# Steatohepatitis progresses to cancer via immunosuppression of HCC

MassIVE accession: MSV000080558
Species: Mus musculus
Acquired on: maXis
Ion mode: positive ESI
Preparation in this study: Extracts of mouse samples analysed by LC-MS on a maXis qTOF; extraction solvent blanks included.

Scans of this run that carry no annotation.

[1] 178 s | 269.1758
strong (>30%): 269.1784 252.1701 251.1617
medium (5-30%): 267.2009 262.1642 253.1665 252.1398 250.1494 250.1186 247.1458 239.1642 233.1621 231.1428 231.1055 229.1155 225.1225 222.1583 205.1664 204.0083 201.1150 191.1427 182.1477 149.0934 136.0828 133.1022 131.0875 130.0953 123.0816

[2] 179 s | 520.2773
strong (>30%): 520.2782
medium (5-30%): 518.2470 517.2755 517.2334 425.2428 277.1924 220.1311 206.1192 120.0826 116.0679 86.0944
weak (<5%): 502.2057 465.2233 455.2312 432.7055 426.2429 328.1284 326.1414 221.1180 219.0646 213.1218 211.1151 207.1166 201.1277 172.1139 156.0762 151.0820 114.0621

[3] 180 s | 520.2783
strong (>30%): 520.2800 206.1172
medium (5-30%): 518.7490 518.3572 518.2430 517.2919 517.2424 425.2501 421.3019 333.1262 312.0915 277.1931 258.1186 229.1253 213.1244 211.1415 209.1219 207.1144 195.1167 192.0723 183.0749 174.1075 156.0732 149.0596 116.0696 86.0940
weak (<5%): 355.1226 263.1332

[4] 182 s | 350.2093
strong (>30%): 348.2193 348.1668 348.1366 185.1295 158.1378 157.1345 120.0778 86.0937
medium (5-30%): 341.6835 333.1702 331.1840 331.1611 331.1172 325.6734 316.6673 310.1664 299.1987 257.1362 202.1077 192.0979 166.0881 163.0794 159.1120 155.0887 147.0875 136.0632 116.0688 85.0829

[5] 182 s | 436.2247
strong (>30%): 436.2284 116.0695 86.0948
medium (5-30%): 434.2245 434.1812 434.1096 427.9002 421.2592 419.2165 416.1789 401.1883 368.1631 349.1534 348.1240 275.1633 272.0619 271.0604 225.1437 213.1281 204.1032 201.1246 151.0764 147.0458 145.0279 130.0842 129.1015 120.0817 84.0809

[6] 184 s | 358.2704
strong (>30%): 356.1969 356.1658 245.1883 228.1787 227.1761 199.1783 86.0947
medium (5-30%): 356.1141 353.9959 342.1749 342.1379 341.1370 329.1868 304.1693 299.1458 297.1926 297.0745 289.1835 270.1615 247.1164 229.1252 228.1365 184.0960 171.1116 132.0892 130.0847 116.0642 84.0795

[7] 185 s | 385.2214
strong (>30%): 385.2206 365.1968
medium (5-30%): 383.2553 383.2098 383.1524 368.2179 368.1270 367.1582 348.1949 347.1830 313.1223 301.1844 297.0869 295.0362 283.1713 273.1842 255.1767 218.1000 199.1092 196.1682 194.0497 167.1126 165.0923 136.0830 130.0895 124.0752 120.0798 86.0927

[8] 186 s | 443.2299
strong (>30%): 443.2295
medium (5-30%): 441.2414 441.1753 426.2179 384.1767 383.1762 326.2497 321.1818 278.1474 267.1068 234.1687 231.1684 229.1543 225.0924 222.1124 213.1216 211.1216 190.1223 174.0873 172.0732 166.0783 155.0748 120.0815 116.0695 114.1012 110.0710 86.0944 84.0825

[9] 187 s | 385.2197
strong (>30%): 385.2203
medium (5-30%): 383.1996 383.1608 366.1853 365.7218 365.1954 352.8511 347.1841 344.1930 327.1196 316.1339 299.1020 284.1653 283.1696 276.1551 255.1748 241.1304 236.1375 229.1583 191.0788 188.1269 153.0950 135.0808 130.0491 120.0838 116.0691 86.0946 84.0798

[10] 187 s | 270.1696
strong (>30%): 270.1732 252.1554
medium (5-30%): 268.1844 258.2109 256.1310 256.0866 253.1731 232.8501 227.1986 224.1587 224.0722 223.1053 209.1177 200.1426 197.1210 194.1056 191.0741 178.1278 172.1094 158.1430 156.0766 144.0805 137.0218 136.0777 129.1065 106.0490 88.0386 84.0793

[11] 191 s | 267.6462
strong (>30%): 266.1385 259.1453 248.1680 239.1025 237.1062 204.1039 204.0648 202.1307 184.1399 182.0944 179.1184 179.0803 176.1333 174.0685 166.1217 165.0730 164.1242 164.0711 156.0760 145.1004 138.1045 135.0787 129.0704 121.0624 114.0723 110.0709 102.0899 93.0677

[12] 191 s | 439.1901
strong (>30%): 439.1907 422.1708
medium (5-30%): 437.3023 437.2549 437.1963 429.7339 429.2340 423.2711 423.1907 423.1573 421.2404 420.2527 326.2479 324.0858 323.0909 295.0663 294.7924 291.0668 280.1141 265.0811 229.1574 201.1243 201.0610 197.1286 136.0755 120.0778 116.0715 86.0951

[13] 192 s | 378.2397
strong (>30%): 378.2430 376.7063 376.2195 376.1624 369.2016 368.7086 364.1409 361.1867 360.2327 360.1608 331.1653 289.1214 268.1146 235.1809 224.0617 213.1627 207.1064 196.1140 193.1463 185.1660 180.1041 159.1048 156.0749 155.0693 147.1129 120.0812 116.0723 86.0946

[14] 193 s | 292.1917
strong (>30%): 292.1927
medium (5-30%): 290.1774 274.1068 248.1537 245.1579 245.1313 236.0676 230.1550 202.1124 170.1022 164.1053 147.0675 146.0600 145.0505 86.0964 81.0694
weak (<5%): 283.1770 273.0628 242.1854 233.1622 230.0825 162.0563 161.0491 141.0167 134.0990 131.0892 109.0684 106.0496

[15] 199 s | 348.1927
strong (>30%): 348.1947 346.2022 346.1710 304.2015 286.1927
medium (5-30%): 346.2485 346.1304 337.1514 331.2269 305.1998 302.1937 301.1422 299.1840 292.2017 275.1607 268.1802 213.1247 184.0637 174.1036 163.0703 156.0828 133.0878 133.0596 121.0988 120.0752 117.0743 116.0693 86.0975

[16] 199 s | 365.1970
strong (>30%): 365.1953 363.2396 363.1874 350.2207 349.2034 347.1816 346.1771 345.1851 336.1666 335.0769 328.1538 320.0544 275.1699 255.1671 183.1210 183.0517 170.0964 169.0956 159.0911 157.1016 152.0578 145.0884 136.0626 135.0492 133.0332 126.0876 107.0480 84.0789

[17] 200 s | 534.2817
strong (>30%): 534.2825
medium (5-30%): 532.6093 532.2795 532.2297 532.1489 531.6235 531.2792 531.2482 531.1998 523.2800 519.2098 488.2661 387.2405 287.1415 283.0925 272.1790 263.1479 229.0986 219.0737 205.1042 197.0957 195.0748 156.0773 149.0625 147.0434 129.1000 116.0681 112.1149

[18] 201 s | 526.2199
strong (>30%): 526.2202 524.2887 494.1909 353.1147 325.1204
medium (5-30%): 524.3448 524.2582 523.8993 523.7068 523.2835 523.2213 512.2487 510.2774 509.1607 495.2001 470.2740 445.2834 385.1428 355.1321 331.1845 293.0935 267.1170 213.1261 188.0688 180.1039 171.0843 136.0721 86.0954

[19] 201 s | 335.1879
strong (>30%): 333.2187 328.1531 315.2362 299.2056 271.1725 248.1061 236.1645 218.1530 209.0972 203.1350 202.0878 166.0897 159.0873 156.0767 136.0839 130.0837 115.0556
medium (5-30%): 316.2238 316.1908 272.1266 269.1987 246.2023 177.1461 164.0796 153.0926 128.0621 119.0867 86.0918

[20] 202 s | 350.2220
strong (>30%): 348.2079 348.1549 336.1597 331.1057 330.1003 320.1094 317.1787 316.1973 315.2042 311.1977 306.1165 294.7196 287.1138 260.1573 251.1780 224.1276 220.1503 215.1303 211.1101 209.1268 190.1268 163.1138 140.0632 136.0631 131.0844
medium (5-30%): 333.2096 311.1258 237.1467

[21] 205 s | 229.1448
strong (>30%): 229.1451
medium (5-30%): 222.1339 221.0508 211.1413 208.1418 199.0009 197.0633 196.0207 193.1218 191.1203 187.1435 185.0515 183.0311 182.1025 173.9176 168.0725 166.1358 165.1310 155.1096 152.0778 147.1143 139.0734 135.0968 133.1035 123.0786 119.0870 117.0429 97.0609

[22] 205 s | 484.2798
strong (>30%): 484.2827 482.2891 336.2291 318.2178 206.1175
medium (5-30%): 482.7354 482.1976 482.1471 481.3485 481.2895 481.2253 467.2626 446.2565 355.2780 320.6703 320.2005 319.2177 319.1387 315.1378 298.1083 277.1869 207.1227 176.1244 164.0688 163.1129 147.1162 110.0692 86.0948

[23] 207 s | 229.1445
strong (>30%): 229.1441
medium (5-30%): 220.1300 216.8212 209.1258 205.1309 205.0431 201.0680 200.1178 197.1425 187.1500 183.0867 182.1550 180.0497 177.1235 175.1144 173.0306 156.0460 152.1026 150.1263 149.0988 147.1209 144.0111 125.0595 122.1057 121.1072 117.1033 103.0378 84.0798

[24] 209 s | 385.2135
strong (>30%): 385.2149 237.1610 220.1338
medium (5-30%): 383.2614 383.2039 368.1603 367.1995 366.1982 365.1993 339.2100 329.6569 329.1740 255.0749 238.1654 222.1381 221.1368 194.1076 149.0625 132.1035 116.0685 84.0774 83.0833
weak (<5%): 383.1360 266.1575 146.0596 121.0721 86.0943 83.0462

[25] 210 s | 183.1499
strong (>30%): 183.1509 156.1380
medium (5-30%): 177.9790 164.0684 159.9681 158.9774 157.1396 155.1062 151.9635 148.0572 141.9596 113.9645
weak (<5%): 180.0261 166.0998 165.0875 161.0833 160.1261 159.0486 152.0882 145.0910 142.0514 137.0971 136.1136 136.0735 122.0613 116.0369 109.0977 85.0619

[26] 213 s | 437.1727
strong (>30%): 437.1727 420.1447 378.1005
medium (5-30%): 435.2336 421.1473 379.1021 306.0529
weak (<5%): 435.1934 435.1605 422.1756 421.2088 417.1761 417.1193 366.0999 350.0745 349.0667 348.0938 336.0629 318.1124 318.0503 316.0623 305.0680 291.0687 288.0656 261.1226 207.1182 181.0480 120.0690

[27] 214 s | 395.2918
strong (>30%): 395.2873
medium (5-30%): 393.2534 393.1961 387.2105 378.2891 377.2824 377.1920 375.2732 361.2639 360.2590 359.2703 357.1808 352.2633 343.2465 342.2481 321.6747 292.1504 276.1680 271.1692 250.1521 239.0615 213.1269 187.1099 169.0963 156.0773 149.0949 147.0455 95.0492

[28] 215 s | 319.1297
strong (>30%): 319.1325 302.1048 274.1882 256.0967 228.1060
medium (5-30%): 317.1850 317.1490 303.1056 300.1717 285.0947 274.1231 265.1844 258.2024 255.1151 254.1934 230.1197 214.0857 194.0825 188.1108 166.0910 160.0766 152.0822 148.0773 139.0390 123.1126 120.0858 107.0456 84.0786

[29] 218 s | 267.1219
strong (>30%): 267.1223
medium (5-30%): 252.0834 248.1665 248.1384 237.1464 235.0705 230.1648 230.1343 222.1463 216.1503 213.0980 201.0984 191.1396 189.0305 177.0921 175.0581 169.1046 159.0843 156.0768 145.0349 133.0771 132.0757 124.0869 123.0384 110.0697 95.0844 84.0767 83.0829

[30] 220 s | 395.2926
strong (>30%): 395.2932 377.2771
medium (5-30%): 393.2961 393.2480 393.1874 378.2797 377.6923 375.2555 360.2596 359.2721 359.1859 340.1995 338.1592 290.1721 288.1450 287.1562 272.1730 271.1639 234.1113 213.1235 198.0620 189.0733 129.1046 123.0827 120.0838 119.0860 116.0661 79.0515

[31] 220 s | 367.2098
strong (>30%): 367.2124
medium (5-30%): 365.7077 365.2458 365.1989 359.1981 356.2104 354.1667 351.1911 348.2191 348.1634 347.1824 346.6996 330.1829 295.2081 291.1141 283.1720 274.1449 265.1970 247.1180 245.1204 221.1587 218.1135 213.1302 193.1205 187.1101 173.0971 148.1124 84.0785

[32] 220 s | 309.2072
strong (>30%): 309.2099 291.1944 265.2579 189.1148 145.0997
medium (5-30%): 307.1681 293.2126 290.1458 278.1434 274.1910 273.1873 271.1576 263.2415 261.1375 247.2043 245.1974 226.0886 219.1003 209.1261 196.1308 171.0987 162.1010 152.0634 140.0681 139.1122 112.0758 95.0841 81.0670

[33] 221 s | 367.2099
strong (>30%): 367.2103
medium (5-30%): 365.2465 365.1897 365.1617 360.4428 350.2053 348.2019 347.1805 347.1432 329.1757 324.2167 322.1666 319.1790 319.1587 303.1968 294.2090 291.1984 274.1118 209.1291 197.1266 182.0892 182.0651 177.1446 166.0828 107.0480 105.0675 86.0954 84.0772

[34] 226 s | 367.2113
strong (>30%): 367.2126
medium (5-30%): 365.2382 365.1868 365.1566 365.1204 351.1991 351.0919 349.2025 323.0888 321.1999 321.0734 316.0962 303.1923 291.1803 290.1895 274.1960 263.1418 254.1432 217.0816 182.1191 176.0720 173.1368 173.0963 172.1281 159.1213 148.0522 129.0735 120.0828

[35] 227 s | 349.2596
strong (>30%): 349.2620 347.2327 347.1899 331.2513 331.1890 329.1050 315.2044 314.2439 313.2378 311.2243 295.2251 293.2067 277.2184 270.9225 267.1738 264.3227 259.2061 224.0923 213.1299 185.0969 173.1302 139.1122 137.0437 135.1203 131.0841 121.1024 116.0732 86.0972

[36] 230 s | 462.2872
strong (>30%): 150.0581 133.0314
medium (5-30%): 462.2909 460.3436 460.2460 460.1531 459.3490 459.2867 452.2350 448.2837 447.2440 442.2572 442.1890 427.2406 399.1976 327.1570 323.1030 321.1342 232.0656 190.1178 168.0772 163.0694 156.0773 133.1000 131.1190 116.0684 110.0735 104.0514

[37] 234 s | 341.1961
strong (>30%): 341.1952 339.6657 339.2220 339.1562 325.1736 323.1884 307.1541 287.1985 274.1452 268.1604 259.1736 225.1206 212.1129 205.1065 202.1254 195.1371 189.0990 167.0681 156.0770 128.0692
medium (5-30%): 303.1224 280.1811 226.0944 198.0658 179.1056 173.0821 159.0711 137.0305

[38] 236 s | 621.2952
strong (>30%): 621.2964 618.3466 603.2778 436.2215 312.1473 311.1409
medium (5-30%): 619.3441 619.2766 618.3886 618.2574 618.1943 577.3040 507.2148 480.2138 463.2138 452.2198 449.2176 437.1936 339.1365 337.1226 313.1539 310.1269 297.1216 287.1333 279.1165 166.0878 164.0698 129.1012

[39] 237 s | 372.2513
strong (>30%): 372.2542 370.2376 326.2065
medium (5-30%): 370.7167 370.1838 357.1827 353.2422 353.2021 353.1546 337.2402 335.1771 309.8269 277.2185 244.0777 239.0871 233.0808 229.1021 204.0843 181.1074 165.0911 156.1408 141.0646 140.0690 139.0763 130.0642 123.1195 121.0950 102.0917

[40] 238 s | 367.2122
strong (>30%): 367.2142
medium (5-30%): 365.2879 365.2436 365.2015 365.1729 365.1527 349.2104 348.2216 347.2141 343.1727 333.1389 306.1800 302.2171 289.1875 255.1408 247.1866 232.1062 224.1322 196.0989 169.0885 166.1322 161.0936 145.1037 127.0756 124.0747 123.1176 107.0846 97.1007

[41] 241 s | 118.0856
strong (>30%): 118.0841
medium (5-30%): 115.0368

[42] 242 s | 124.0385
strong (>30%): 124.0384
weak (<5%): 107.0642 99.9495 80.0514 78.0312

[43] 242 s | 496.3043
strong (>30%): 496.3066 184.0739
medium (5-30%): 494.2740 494.2458 478.2930 185.0787 104.1061
weak (<5%): 494.1674 493.3037 493.2575 479.2976 477.2505 125.0007 116.0700

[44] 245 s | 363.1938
strong (>30%): 238.1088
medium (5-30%): 363.1955 361.2104 347.1775 347.1450 343.1842 327.2184 319.1655 301.1475 269.1906 259.1789 259.1384 257.1268 239.1112 233.1499 218.1162 215.1116 187.1136 171.1150 166.0894 164.0720 150.0549 139.1104 136.0807 135.1166 116.0695 93.9206 81.0660

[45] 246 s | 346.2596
strong (>30%): 346.2620 303.1380 257.1322
medium (5-30%): 344.2306 329.2151 317.1679 307.1490 303.0800 301.1747 301.1242 293.1881 273.1874 271.2090 269.1580 253.0884 232.1565 230.1608 229.1366 219.1651 216.1030 183.1220 173.1182 160.1368 158.1077 155.1030 143.0753 135.1144 109.0683

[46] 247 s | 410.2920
strong (>30%): 410.2887 408.2770
medium (5-30%): 408.2424 408.1118 405.8773 391.2039 387.0740 373.1998 372.2679 369.0581 366.2056 362.1724 359.2800 354.2546 347.2232 339.2239 288.1041 265.1627 241.1106 219.1494 195.0658 185.1277 177.0521 130.0643 123.0656 117.0390 96.0859 96.0433

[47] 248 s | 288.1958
strong (>30%): 288.1985
medium (5-30%): 281.6960 279.1762 273.1568 259.0678 249.0700 243.0729 228.1378 218.1573 206.9158 196.1507 188.1418 188.1123 185.0480 182.0975 179.1176 165.1313 164.0125 153.0837 144.0772 136.0597 132.0804 130.0687 128.1142 124.1116 110.0663 85.0276 84.0788

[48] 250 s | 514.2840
strong (>30%): 514.2873 512.3394 512.2806 512.1735 511.2953 511.1980 501.2560 498.2895 497.2699 496.2760 495.2575 492.7397 492.2284 482.3256 480.2766 478.2674 468.2646 353.2402 335.2413 333.2220 295.1117 263.0667 251.1789 184.0728 165.0933 137.0481 135.0810 128.0697

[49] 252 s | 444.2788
strong (>30%): 444.2768 442.2956 150.0571 136.0611 133.0352
medium (5-30%): 442.2031 427.2145 422.2434 389.2763 304.1979 289.1711 276.1907 257.1951 253.1900 187.0947 171.1148 169.0777 164.0453 155.0835 153.0564 137.0461 135.1141 135.0699 132.0780 125.1014 104.0517 102.0528 95.0848

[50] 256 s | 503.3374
strong (>30%): 501.2943 501.2188 500.2652 487.3011 486.3431 485.2929 484.3197 468.3312 467.3241 439.2763 353.2510 316.1241 293.2081 231.1764 217.1274 213.1630 211.1404 203.1465 197.1327 191.1407 187.1488 175.1469 171.1163 161.1327 145.1019 131.0850 119.0827 86.0946

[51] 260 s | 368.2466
strong (>30%): 366.2595 366.2324 366.1970 357.1679 354.2535 353.2439 351.2398 350.1919 348.2239 335.6764 331.2047 307.1952 267.1729 235.1711 229.0862 223.1468 218.1645 215.1452 210.1123 199.1523 177.0949 163.1144 157.0986 151.1133 137.0994 137.0566 131.0855 97.0672
